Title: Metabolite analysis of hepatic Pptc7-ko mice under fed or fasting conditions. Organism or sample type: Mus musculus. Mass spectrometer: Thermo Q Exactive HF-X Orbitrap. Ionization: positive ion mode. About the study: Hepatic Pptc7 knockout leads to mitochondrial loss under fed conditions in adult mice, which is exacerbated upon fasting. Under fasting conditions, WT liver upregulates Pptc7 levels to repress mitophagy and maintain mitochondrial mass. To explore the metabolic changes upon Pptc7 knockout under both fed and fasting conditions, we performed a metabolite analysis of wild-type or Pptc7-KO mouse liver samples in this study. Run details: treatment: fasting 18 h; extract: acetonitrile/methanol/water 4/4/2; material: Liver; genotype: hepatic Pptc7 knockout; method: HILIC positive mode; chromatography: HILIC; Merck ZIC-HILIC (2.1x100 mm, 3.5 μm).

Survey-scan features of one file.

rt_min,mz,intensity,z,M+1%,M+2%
8.49,199.101,3.6e5,-,-,-
8.50,175.146,8.3e5,-,-,-
8.50,179.035,5.2e5,-,-,-
8.50,434.312,4.2e5,1,25,-
8.50,926.385,2.6e5,-,-,-
8.50,192.944,2.6e5,-,-,-
8.51,162.009,2.3e5,-,-,-
8.53,98.096,5.3e5,-,-,-
8.54,284.099,1.2e6,1,14,-
8.54,159.092,1.2e6,1,12,-
8.54,265.177,8.8e5,1,16,-
8.54,249.061,5.2e5,-,-,-
8.54,253.238,3.3e5,1,15,-
8.54,158.084,3.1e5,-,-,-
8.55,168.149,1.4e6,1,11,-
8.55,152.057,8.4e5,-,-,-
8.55,304.212,8.4e5,1,15,-
8.55,306.081,5.7e5,-,-,-
8.55,194.139,5.1e5,-,-,-
8.55,216.121,4.7e5,-,-,-
8.55,268.152,4.6e5,-,-,-
8.55,613.282,2.6e5,1,42,-
8.58,302.196,1.1e6,1,18,-
8.58,132.200,3.9e5,-,-,-
8.58,132.002,3.3e5,-,-,-
8.58,271.096,2.3e5,-,-,-
8.59,139.098,1.4e6,-,-,-
8.59,100.087,7.2e5,-,-,-
8.59,69.071,3.8e5,-,-,-
8.59,236.074,2.9e5,-,-,-
8.59,255.119,2.5e5,-,-,-
8.60,293.078,9.9e5,1,11,-
8.60,120.102,8.1e5,-,-,-
8.60,234.196,7.2e5,1,13,-
8.60,334.055,6.2e5,-,-,-
8.60,277.101,4.4e5,-,-,-
8.60,114.103,2.9e5,-,-,-
8.60,318.077,2.7e5,-,-,-
8.61,220.181,4.4e5,-,-,-
8.61,416.057,2.8e5,-,-,-
8.61,140.118,2.3e5,-,-,-
8.63,271.973,3.4e5,-,-,-
8.64,200.997,6.1e5,-,-,-
8.65,281.952,3.2e5,-,-,-
8.66,199.999,2.0e6,-,-,-
8.66,158.118,8.4e5,1,9,-
8.66,623.349,7.5e5,1,31,-
8.66,105.996,2.7e5,-,-,-
8.66,169.097,2.3e5,-,-,-
8.67,199.001,1.4e6,-,-,-
8.67,659.405,4.5e5,1,42,-
8.68,597.333,5.7e5,1,32,-
8.68,621.333,3.5e5,1,32,-
8.70,216.121,3.7e5,-,-,-
8.71,118.098,5.3e5,-,-,-
8.71,164.074,3.2e5,-,-,-
8.71,595.318,2.7e5,1,29,-
8.71,571.175,2.6e5,-,-,-
8.76,202.119,5.3e5,-,-,-
8.76,208.075,2.4e5,-,-,-
8.77,120.966,5.0e5,-,-,-
8.77,116.082,4.7e5,-,-,-
8.77,189.135,4.6e5,-,-,-
8.77,154.084,3.0e5,-,-,-
8.80,103.123,5.9e5,-,-,-
8.80,225.029,3.5e5,-,-,-
8.81,329.007,6.8e5,-,-,-
8.81,101.071,6.8e5,-,-,-
8.81,176.128,4.6e5,-,-,-
8.82,206.077,1.6e6,-,-,-
8.82,177.123,3.3e5,-,-,-
8.83,189.970,3.5e5,-,-,-
8.84,555.198,3.8e5,1,26,-
8.86,105.043,2.0e6,-,-,-
8.87,254.136,2.7e6,1,11,-
8.87,282.119,1.8e6,1,12,-
8.87,133.032,1.1e6,1,5,-
8.87,194.022,8.2e5,-,-,-
8.87,102.038,5.0e5,-,-,-
8.87,139.018,4.8e5,-,-,-
8.87,265.177,4.4e5,-,-,-
8.87,104.053,3.8e5,-,-,-
8.88,130.086,5.5e5,-,-,-
8.92,288.180,2.6e5,-,-,-
8.93,539.220,4.2e5,1,20,-
8.94,101.071,8.3e5,-,-,-
8.94,162.076,5.6e5,-,-,-
8.97,103.087,2.6e6,1,4,-
8.97,430.316,2.4e5,-,-,-
8.98,103.123,6.5e5,-,-,-
8.99,206.027,6.1e5,-,-,-
8.99,100.087,4.7e5,-,-,-
9.03,128.954,3.0e5,-,-,-
9.04,202.155,8.2e5,1,10,-
9.04,304.008,7.6e5,-,-,-
9.04,338.967,6.7e5,1,13,-
9.04,185.021,6.7e5,1,7,-
9.04,166.083,4.7e5,-,-,-
9.04,124.024,4.5e5,1,14,-
9.04,322.990,2.8e5,-,-,-
9.04,486.996,2.4e5,-,-,-
9.05,344.984,1.8e6,1,10,-
9.05,126.091,1.7e6,1,9,-
9.05,247.004,1.6e6,-,-,-
9.05,339.017,7.0e5,1,12,-
9.05,379.994,6.6e5,-,-,-
9.05,323.040,5.9e5,1,19,15
9.05,426.987,5.6e5,-,-,-
9.05,364.016,5.3e5,1,22,14
9.05,404.993,4.3e5,1,25,17
9.05,282.013,4.1e5,1,16,-
9.05,278.955,3.8e5,-,-,-
9.05,502.974,3.5e5,1,18,-
9.05,433.004,3.1e5,-,-,-
9.05,225.072,2.7e5,-,-,-
9.06,420.970,8.7e5,1,12,-
9.06,276.180,7.4e5,1,16,-
9.06,162.014,2.2e5,-,-,-
9.08,117.103,5.0e5,-,-,-
9.08,199.039,4.3e5,-,-,-
9.08,183.061,3.0e5,-,-,-
9.08,154.134,2.5e5,-,-,-
9.08,249.001,2.4e5,-,-,-
9.09,103.123,7.7e5,-,-,-
9.11,160.181,2.3e5,-,-,-
9.12,101.071,8.5e5,-,-,-
9.12,122.071,7.8e5,-,-,-
9.12,225.207,5.4e5,-,-,-
9.13,148.097,2.7e5,-,-,-
9.14,265.112,3.1e6,1,15,5
9.14,188.176,7.8e5,-,-,-
9.14,241.049,6.6e5,-,-,-
9.14,244.111,4.2e5,-,-,-
9.14,144.048,3.2e5,-,-,-
9.14,139.050,2.3e5,-,-,-
9.15,157.097,2.9e5,-,-,-
9.17,188.110,1.3e6,1,10,6
9.17,297.991,8.3e5,-,-,-
9.17,145.108,8.0e5,-,-,-
9.17,402.042,2.8e5,-,-,-
9.17,106.087,2.7e5,-,-,-
9.18,211.100,7.1e5,-,-,-
9.18,184.045,3.6e5,-,-,-
9.19,262.187,6.9e5,-,-,-
9.19,118.019,4.6e5,-,-,-
9.19,274.165,3.4e5,-,-,-
9.20,83.061,1.6e6,-,-,-
9.20,251.196,8.1e5,-,-,-
9.20,218.150,7.7e5,-,-,-
9.20,320.039,7.0e5,-,-,-
9.20,244.053,3.8e5,-,-,-
9.20,396.025,3.4e5,-,-,-
9.20,796.524,3.2e5,1,45,-
9.20,326.056,2.5e5,-,-,-
9.21,181.095,2.7e6,1,8,-
9.21,298.057,2.2e6,1,11,-
9.21,222.071,1.1e6,-,-,-
9.21,279.063,9.2e5,-,-,-
9.21,380.060,7.0e5,-,-,-
9.21,217.166,5.6e5,-,-,-
9.21,178.024,3.8e5,-,-,-
9.21,117.435,3.6e5,-,-,-
9.21,118.744,3.1e5,-,-,-
9.21,358.066,2.9e5,-,-,-
9.21,829.553,2.9e5,1,64,-
9.21,184.003,2.9e5,-,-,-
9.21,364.082,2.8e5,-,-,-
9.21,257.413,2.8e5,-,-,-
9.21,166.086,2.3e5,-,-,-
9.22,216.054,2.8e6,1,7,-
9.22,119.083,2.4e6,-,-,-
9.22,241.103,7.2e5,-,-,-
9.22,141.065,6.7e5,-,-,-
9.22,282.080,5.3e5,-,-,-
9.22,132.138,5.0e5,-,-,-
9.22,262.201,3.2e5,-,-,-
9.22,374.043,2.8e5,-,-,-
9.22,415.136,2.7e5,-,-,-
9.22,256.877,2.6e5,-,-,-
9.22,238.036,2.5e5,-,-,-
9.22,304.061,2.4e5,-,-,-
9.22,189.123,2.4e5,-,-,-
9.22,339.071,2.3e5,-,-,-
9.23,273.121,1.2e6,-,-,-
9.23,200.077,7.9e5,-,-,-
9.23,333.133,6.7e5,-,-,-
9.23,263.085,6.5e5,-,-,-
9.23,258.144,4.2e5,-,-,-
9.23,203.077,3.8e5,-,-,-
9.23,339.137,3.4e5,-,-,-
9.23,686.137,2.4e5,-,-,-
9.24,118.402,9.6e5,-,-,-
9.24,117.773,8.8e5,-,-,-
9.24,159.113,6.1e5,-,-,-
9.24,355.048,4.5e5,-,-,-
9.24,355.115,3.1e5,-,-,-
9.24,183.025,2.8e5,-,-,-
9.24,140.475,2.7e5,-,-,-
9.25,166.055,4.5e5,-,-,-
9.25,320.065,4.1e5,-,-,-
